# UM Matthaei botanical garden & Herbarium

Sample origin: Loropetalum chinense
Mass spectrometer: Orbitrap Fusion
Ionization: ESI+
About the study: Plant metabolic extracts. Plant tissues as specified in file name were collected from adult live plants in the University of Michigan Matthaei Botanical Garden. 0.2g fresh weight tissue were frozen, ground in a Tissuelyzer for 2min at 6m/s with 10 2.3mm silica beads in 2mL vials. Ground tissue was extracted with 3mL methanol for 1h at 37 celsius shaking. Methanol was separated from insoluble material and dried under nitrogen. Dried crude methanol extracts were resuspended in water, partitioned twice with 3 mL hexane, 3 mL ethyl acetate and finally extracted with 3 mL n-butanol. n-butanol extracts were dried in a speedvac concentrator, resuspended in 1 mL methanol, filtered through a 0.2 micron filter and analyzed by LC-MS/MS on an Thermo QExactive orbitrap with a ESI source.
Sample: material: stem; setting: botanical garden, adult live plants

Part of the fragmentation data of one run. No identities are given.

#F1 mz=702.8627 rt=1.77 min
<productMz>90.977 158.964 226.951 294.938 362.925 430.912</productMz>
<int>10 17 100 5 17 5</int>

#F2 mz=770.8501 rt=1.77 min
<productMz>90.977 158.964 226.951 294.939 362.925 430.913</productMz>
<int>9 15 100 6 24 10</int>

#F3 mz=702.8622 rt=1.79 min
<productMz>90.977 158.964 226.951 242.926 294.939 362.927 430.913</productMz>
<int>8 15 100 2 6 18 4</int>

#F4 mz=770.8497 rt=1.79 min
<productMz>90.977 158.965 179.146 226.951 242.926 270.724 340.389 362.926 430.912</productMz>
<int>7 15 3 100 4 3 3 26 11</int>

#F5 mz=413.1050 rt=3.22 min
<productMz>75.998 112.133 192.872 205.246 413.099</productMz>
<int>2 2 2 2 100</int>

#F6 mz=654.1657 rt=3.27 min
<productMz>121.065 121.964 153.018 180.779 191.986 193.966 211.005 211.976 216.994 228.008 232.989 233.046 235.792 252.006 265.015 276.007 288.007 306.019 324.029 336.028 354.039 378.066 589.865 600.723</productMz>
<int>10 6 100 7 7 23 7 22 24 17 21 8 7 32 7 18 78 11 25 17 59 7 8 9</int>

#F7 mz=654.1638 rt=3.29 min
<productMz>112.961 115.849 121.065 153.018 193.966 206.974 211.976 215.972 216.994 228.008 232.989 233.996 234.990 252.008 265.015 265.126 266.023 276.009 288.008 306.022 324.028 336.028 347.136 354.039</productMz>
<int>6 7 10 100 28 7 11 14 23 18 10 11 8 21 7 7 8 10 65 8 28 21 9 54</int>

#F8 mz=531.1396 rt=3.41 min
<productMz>62.964 109.004 153.017 196.800 219.018 239.741 290.742 339.074 339.117 357.085 425.102 485.133</productMz>
<int>2 2 5 3 6 3 3 100 5 75 3 5</int>

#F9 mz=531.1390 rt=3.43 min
<productMz>90.952 236.154 237.027 259.317 339.074 357.085 369.057 399.130 485.136 492.863</productMz>
<int>7 6 8 6 100 96 11 7 7 7</int>

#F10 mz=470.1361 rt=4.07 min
<productMz>85.029 97.029 127.039 145.049 153.018 171.028 297.060 315.070 470.134</productMz>
<int>2 3 6 3 100 29 24 55 14</int>

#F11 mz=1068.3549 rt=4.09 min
<productMz>153.018 167.875 169.066 171.029 287.056 288.059 289.758 297.060 299.076 315.071 425.816 745.556</productMz>
<int>100 2 2 5 10 4 2 3 60 17 3 4</int>

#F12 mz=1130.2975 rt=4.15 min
<productMz>126.958 139.039 153.018 181.048 277.784 289.070 303.086 315.086 331.081 343.079 355.081 375.789 451.103 465.117 469.112 481.115 493.114 601.125 619.145 631.162 663.131 745.634 765.233 879.872 988.251 1124.270</productMz>
<int>3 5 7 3 4 5 11 5 28 37 6 3 20 5 100 6 11 5 8 6 8 8 4 3 4 4</int>
